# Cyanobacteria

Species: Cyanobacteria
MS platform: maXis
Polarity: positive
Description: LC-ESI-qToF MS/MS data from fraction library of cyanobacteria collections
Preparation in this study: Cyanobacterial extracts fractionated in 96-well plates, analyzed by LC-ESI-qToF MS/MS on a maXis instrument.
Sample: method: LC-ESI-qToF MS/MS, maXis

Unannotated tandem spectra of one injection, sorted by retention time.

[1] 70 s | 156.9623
97.9941 51
106.9993 74
107.0305 12
107.9946 33
116.0040 100
117.0057 18
124.9782 11
125.0090 32
127.0134 11
133.9785 12
137.0000 31
137.9964 19
146.0070 28
147.0033 18

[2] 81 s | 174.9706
89.9817 11
97.9935 32
99.9870 9
106.9987 48
107.9969 11
116.0044 74
125.0117 12
137.0012 100
137.0255 8
138.0009 23
146.0065 72
147.0040 21
156.9601 11
174.9675 9

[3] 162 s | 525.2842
188.0692 2
287.8677 1
289.9109 2
310.6699 1
364.1409 1
371.8875 2
396.0957 1
401.0265 1
404.1613 1
446.9616 1
493.2806 2
500.7435 2
523.2853 4
525.2892 100

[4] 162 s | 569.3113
349.8856 2
367.1741 2
406.8705 2
417.1556 2
419.0032 2
428.8417 2
434.8179 2
486.0624 2
493.5370 2
517.5113 2
533.7917 2
567.2650 2
567.3079 3
569.3129 100

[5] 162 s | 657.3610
217.1062 2
308.9568 2
343.1577 2
416.2821 2
418.3516 3
445.8137 3
474.8944 3
482.8602 2
537.8181 3
572.4913 2
653.4096 2
655.3842 5
655.5728 3
657.3657 100

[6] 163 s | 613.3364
166.0871 3
178.9408 3
179.0154 3
214.9062 4
264.9647 3
394.4056 4
412.8857 3
450.1012 4
459.7413 4
508.9979 4
534.2186 3
611.3459 13
611.8181 5
613.3400 100

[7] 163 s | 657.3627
246.1081 4
332.1207 4
343.0577 3
388.0912 3
415.9283 4
476.2870 4
494.0405 3
540.0859 3
597.0049 3
623.3245 3
632.4708 3
655.3417 10
655.3840 11
657.3662 100

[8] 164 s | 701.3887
144.0749 4
170.0865 4
281.0934 4
288.9184 4
386.2194 4
454.8214 4
464.7434 4
507.8894 4
524.0872 4
532.9727 4
699.3817 7
699.3988 8
699.5964 4
701.3920 100

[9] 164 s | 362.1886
124.0853 5
146.0985 5
155.0973 6
177.1116 9
192.9365 5
272.1398 5
295.1458 5
301.0008 5
327.4043 6
351.2017 10
359.6816 9
360.1851 7
360.2263 7
362.1897 100

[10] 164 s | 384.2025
146.0910 10
148.1162 6
177.1117 15
178.1207 12
199.1259 6
205.1305 73
206.1350 11
219.1222 6
221.1383 6
265.1649 6
309.0089 7
381.1913 8
381.6975 9
384.2023 100

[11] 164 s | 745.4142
255.1250 8
438.2103 6
494.8592 8
498.7896 6
590.6710 6
616.3727 6
628.4431 6
634.7903 8
658.4797 9
722.0622 6
741.3340 6
742.4212 8
743.4277 16
745.4181 100

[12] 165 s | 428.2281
102.0695 8
186.1118 7
217.1265 7
227.0740 8
241.1009 7
243.1665 8
265.1635 11
288.1411 8
291.1353 7
351.0664 7
353.1129 7
357.9727 8
426.2216 7
428.2292 100

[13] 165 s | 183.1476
88.9821 4
97.9672 3
99.0618 3
119.9590 3
134.9898 3
142.9734 3
147.0404 3
154.1125 4
156.1376 100
157.1413 5
159.9709 5
162.9758 4
173.0690 4
183.1482 13

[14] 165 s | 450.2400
133.0865 13
199.1214 11
221.0563 12
221.1320 12
265.0757 11
267.0683 13
304.1444 10
331.9867 11
371.4383 10
389.2175 19
413.7275 10
432.3228 10
448.2505 12
450.2416 100

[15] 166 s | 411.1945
177.1114 10
191.1027 11
199.0018 10
217.1237 10
240.0082 10
260.1213 10
283.1662 10
305.1555 22
306.1606 16
331.9142 10
375.1992 12
377.2529 11
409.1516 12
411.1986 100

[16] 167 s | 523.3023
166.0847 9
187.0851 9
199.1310 10
202.1191 10
222.1051 8
331.1859 9
425.9161 9
435.2203 9
446.9488 8
459.8271 8
489.4818 10
513.3045 8
521.2950 22
523.3063 100

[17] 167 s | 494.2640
205.1317 20
232.1283 24
269.8826 20
282.1457 20
300.7697 20
322.1179 25
433.2289 28
445.2589 22
461.0912 28
464.2411 21
492.2599 27
492.2995 25
492.7324 41
494.2671 100

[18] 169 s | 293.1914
138.1250 16
156.1402 38
194.0825 22
202.1243 17
211.1277 100
212.0933 45
220.1335 45
230.1072 43
239.1116 23
248.1185 15
280.1890 29
280.6935 22
291.1272 15
293.1926 52

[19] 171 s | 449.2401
138.1296 24
156.1400 15
167.0892 10
177.1224 11
195.1074 11
240.0890 13
258.0979 41
267.1010 100
268.1033 11
276.1128 13
285.1108 35
286.1129 27
327.1945 17
447.1920 13

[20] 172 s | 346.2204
102.0576 17
116.0717 12
158.1156 18
163.9805 12
174.0761 19
230.1396 83
231.1326 13
258.1023 12
267.1026 12
268.1035 12
285.1148 20
286.2006 15
343.1427 11
346.2212 100

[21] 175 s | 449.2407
156.1369 18
240.0900 28
258.1024 19
259.1065 19
264.1253 35
265.1498 23
266.1732 25
267.1014 79
276.1090 18
285.1129 100
286.1108 22
410.2296 18
447.2517 51
449.2407 39

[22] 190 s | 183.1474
102.9966 5
134.9597 6
141.9543 6
142.9734 6
146.1031 6
156.1381 100
157.1386 10
159.9669 6
162.9753 5
163.0363 5
163.1176 7
166.9960 5
181.1261 6
183.1493 26

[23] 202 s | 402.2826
102.0582 6
116.0696 8
174.0755 22
175.0805 5
179.0581 5
190.0668 5
221.1053 5
230.1373 34
231.1428 11
286.1976 14
343.2781 5
351.3910 5
400.2813 5
402.2846 100

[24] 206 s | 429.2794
170.0711 7
179.9889 6
180.1010 7
181.1013 6
205.1308 18
228.0499 8
245.0756 21
248.9358 6
258.9095 6
310.3576 6
352.1264 7
387.2389 10
426.3387 7
429.2817 100

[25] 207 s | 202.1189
112.0503 10
116.0031 9
120.0536 11
122.0571 14
126.1692 10
150.0594 13
153.1702 10
159.9430 9
162.9730 30
166.1001 9
170.0608 10
178.1190 100
197.0191 9
202.1220 11

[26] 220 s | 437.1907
105.0692 3
188.0938 3
209.0591 3
215.8792 3
237.1117 11
243.0891 3
258.9607 3
274.8589 3
282.9119 3
300.9186 5
310.9575 3
352.0630 3
358.3684 3
437.1932 100

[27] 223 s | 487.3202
128.9857 8
152.8057 13
153.0592 8
227.1339 8
252.9015 8
348.0262 8
389.2055 8
389.2605 9
402.3782 7
409.4030 8
437.4024 9
445.2742 15
485.2985 10
487.3221 100

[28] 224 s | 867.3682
158.9680 4
241.0451 5
267.0876 5
395.7902 6
425.0126 4
453.1665 100
454.1712 28
455.1642 23
498.8074 4
551.2996 4
616.8619 5
692.2093 5
713.4138 6
763.5538 5

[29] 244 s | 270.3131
109.0954 4
122.0564 4
158.1907 17
159.1942 4
174.9305 5
178.1168 4
187.1125 5
194.9351 5
207.0353 5
226.1754 5
230.8930 5
231.8951 5
260.1247 5
270.3149 100

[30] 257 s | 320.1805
141.1424 5
149.0554 6
162.9726 9
180.9824 5
234.9084 5
240.9884 8
242.9838 9
260.1597 6
261.0937 5
262.8507 6
269.1347 6
317.1524 11
318.1618 7
320.1844 100

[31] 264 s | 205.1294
72.9521 8
101.9508 6
144.0749 8
160.0488 7
162.9707 8
163.9778 6
166.9937 7
169.0317 7
178.1189 30
180.9850 6
182.9969 7
183.9944 7
186.0899 6
205.1305 100

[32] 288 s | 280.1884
152.1041 5
154.1273 5
195.0866 11
203.0482 5
205.1313 24
212.0885 6
218.9928 5
224.1273 30
225.1344 8
231.9221 5
241.2184 5
266.9057 5
278.1815 7
280.1902 100

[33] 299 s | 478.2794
144.0799 8
177.1151 11
217.1151 9
221.1500 11
289.9077 8
327.0665 8
358.8963 8
411.7387 8
419.2478 9
475.2776 9
475.3128 12
475.7851 9
476.2488 9
478.2813 100

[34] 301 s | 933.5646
278.2151 7
574.8419 14
645.2545 9
683.7178 6
739.6415 7
745.6727 7
798.6855 7
802.6501 7
814.4041 7
818.6010 7
823.6939 6
848.2588 7
855.7761 8
933.5715 100

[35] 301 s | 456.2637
149.0919 57
233.1334 68
243.1142 54
243.1639 61
326.2393 61
334.2030 62
361.2568 82
389.2152 86
398.4246 63
445.2840 100
445.8015 62
453.2788 80
453.7747 57
454.2612 63

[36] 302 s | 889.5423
177.1221 5
179.0237 4
213.1131 4
303.1424 4
621.2056 4
663.0953 4
716.3416 4
781.3938 4
796.1558 5
806.2678 5
808.6600 4
838.1042 4
887.5511 4
889.5480 100

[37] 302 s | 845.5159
136.9789 5
171.0069 5
457.2192 5
606.6193 7
621.7315 5
626.7289 5
657.7352 7
670.0424 5
676.6839 5
702.7137 6
756.8220 6
765.3158 5
769.7544 6
845.5200 100

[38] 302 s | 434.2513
121.0602 12
133.0847 7
154.0311 8
180.1251 7
221.1323 7
348.8998 7
369.3588 7
399.2748 8
412.0617 8
418.3598 9
427.3758 7
431.2475 8
431.7523 10
434.2546 100

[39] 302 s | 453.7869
190.0011 78
277.2166 74
328.1651 85
336.6996 77
339.1436 97
348.8849 74
349.8931 75
389.2165 78
389.4103 100
389.7088 80
390.2240 94
413.2908 89
428.2361 74
445.7851 78

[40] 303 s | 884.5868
206.1514 41
223.9242 42
276.9350 41
277.2105 41
289.1693 42
410.9716 43
442.8770 42
723.8024 43
773.6688 44
774.1505 41
820.2468 45
842.8354 42
863.8522 48
884.5941 100

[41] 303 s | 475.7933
189.1325 59
337.9424 78
374.8449 100
387.1419 69
411.2279 65
411.3550 62
417.4606 66
417.8511 62
418.2376 61
431.5249 64
453.2573 64
455.2170 64
464.8299 62
467.2832 69

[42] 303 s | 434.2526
156.9995 2
186.1228 2
191.0752 2
200.1265 2
209.2347 2
221.1323 2
274.1532 2
277.0972 2
350.1648 2
368.2108 2
371.8261 2
431.2459 6
431.7434 4
434.2548 100

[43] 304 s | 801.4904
331.1425 3
389.8031 4
443.2959 3
508.2849 4
546.7675 3
553.4754 4
584.7421 4
666.9908 4
680.6657 4
684.3000 3
706.6690 4
719.7547 3
798.5587 3
801.4943 100

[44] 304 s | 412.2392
121.0624 7
133.0660 7
135.0570 9
166.0950 7
177.1088 7
199.1227 8
215.9815 7
243.9836 7
256.9821 7
329.2294 8
332.9196 8
409.2350 7
410.2803 7
412.2440 100

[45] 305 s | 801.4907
288.9219 1
307.1576 1
347.4029 1
447.4200 1
463.2731 1
548.8912 1
574.6023 1
581.5934 1
608.8166 1
633.8232 1
644.4648 1
737.9468 1
798.5432 2
801.4966 100

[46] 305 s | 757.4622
136.9764 4
270.9756 4
277.1036 5
305.1726 4
434.2449 4
521.6299 4
580.2647 4
591.8036 4
615.8839 5
649.2534 4
672.8884 4
673.7457 4
727.5922 4
757.4700 100

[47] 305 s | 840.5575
133.0859 25
139.1747 25
191.0971 22
277.2265 29
278.2179 24
553.7137 25
696.7161 22
718.3131 24
730.2251 24
731.7209 27
733.5956 22
796.2672 24
812.3194 24
840.5699 100

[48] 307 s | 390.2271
147.0775 6
152.0612 7
162.9804 7
194.1160 6
197.0217 7
215.9930 6
221.1391 7
243.1572 7
267.9308 6
345.0994 7
355.8595 8
387.2240 12
387.7193 7
390.2296 100

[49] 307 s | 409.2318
86.9252 10
153.0593 12
160.0640 9
189.0939 9
196.0842 9
215.0989 10
218.0918 10
223.1503 10
229.0848 9
259.1207 10
295.1849 9
316.9096 9
407.1837 15
409.2334 100

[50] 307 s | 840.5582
133.0957 44
149.0989 47
221.1510 56
297.9940 47
430.7475 36
437.2861 43
592.7094 54
599.7607 35
646.8721 38
683.1129 41
685.6966 39
707.8275 41
708.9982 37
840.5652 100

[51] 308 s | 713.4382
199.1003 1
287.1490 1
365.1862 2
375.1995 2
377.2532 1
391.1994 1
474.7167 1
529.8721 1
576.4746 1
604.8461 1
709.4847 1
710.4915 1
711.4388 2
713.4436 100

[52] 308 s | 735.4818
133.0835 24
165.0900 15
177.1098 17
233.1878 18
265.1693 15
277.2163 20
297.1670 11
309.1870 10
321.2442 12
353.2206 13
441.2635 17
623.3596 13
668.3331 10
735.4863 100

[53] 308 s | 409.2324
149.0942 20
171.0199 21
196.0900 22
207.0599 22
218.0985 21
224.0791 19
289.9584 22
331.2006 21
350.4070 21
373.4398 20
379.4211 20
387.7234 37
407.1791 99
409.2315 100

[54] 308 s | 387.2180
103.9522 11
133.0639 14
174.0839 10
259.1242 9
260.8892 10
265.1563 10
303.1771 10
335.8639 10
338.9677 10
351.1824 9
355.0377 12
365.2046 9
373.7168 9
387.2208 100

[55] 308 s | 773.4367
158.9582 9
226.9453 8
233.2001 8
409.7420 11
471.7424 8
503.8213 9
544.8427 7
623.7878 9
654.2283 11
660.1927 9
707.1772 8
724.7934 7
771.4008 7
773.4442 100

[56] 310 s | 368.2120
142.0851 5
155.1028 5
164.1083 5
175.0992 5
186.9522 6
251.0762 6
291.1530 5
328.0755 6
332.9310 6
365.2063 21
365.7114 20
366.2053 13
366.2900 7
368.2155 100

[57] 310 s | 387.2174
133.0667 20
147.9350 11
152.0568 11
200.0987 10
205.1319 12
206.9641 14
240.1105 10
251.1270 23
267.8567 15
277.1033 17
327.9408 12
365.2029 17
379.7124 13
387.2204 100

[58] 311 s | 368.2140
154.0662 5
183.0786 5
186.1832 5
205.1360 5
233.9339 4
276.8531 4
291.1916 8
303.1884 4
357.9968 5
365.2089 26
365.7112 32
366.2033 30
366.6997 5
368.2173 100

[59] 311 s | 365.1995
125.0500 56
135.0806 65
160.0546 66
174.0650 57
182.0782 58
189.0428 100
218.1083 56
226.9556 64
233.0703 56
240.1109 57
249.0749 60
321.1305 67
350.1623 65
363.1630 62

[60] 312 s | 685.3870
119.0847 6
365.2062 6
370.3359 5
373.2639 5
486.8013 5
490.4395 7
528.1479 5
539.3855 6
554.7702 5
587.1382 6
602.7449 5
641.3589 7
682.4344 7
685.3929 100
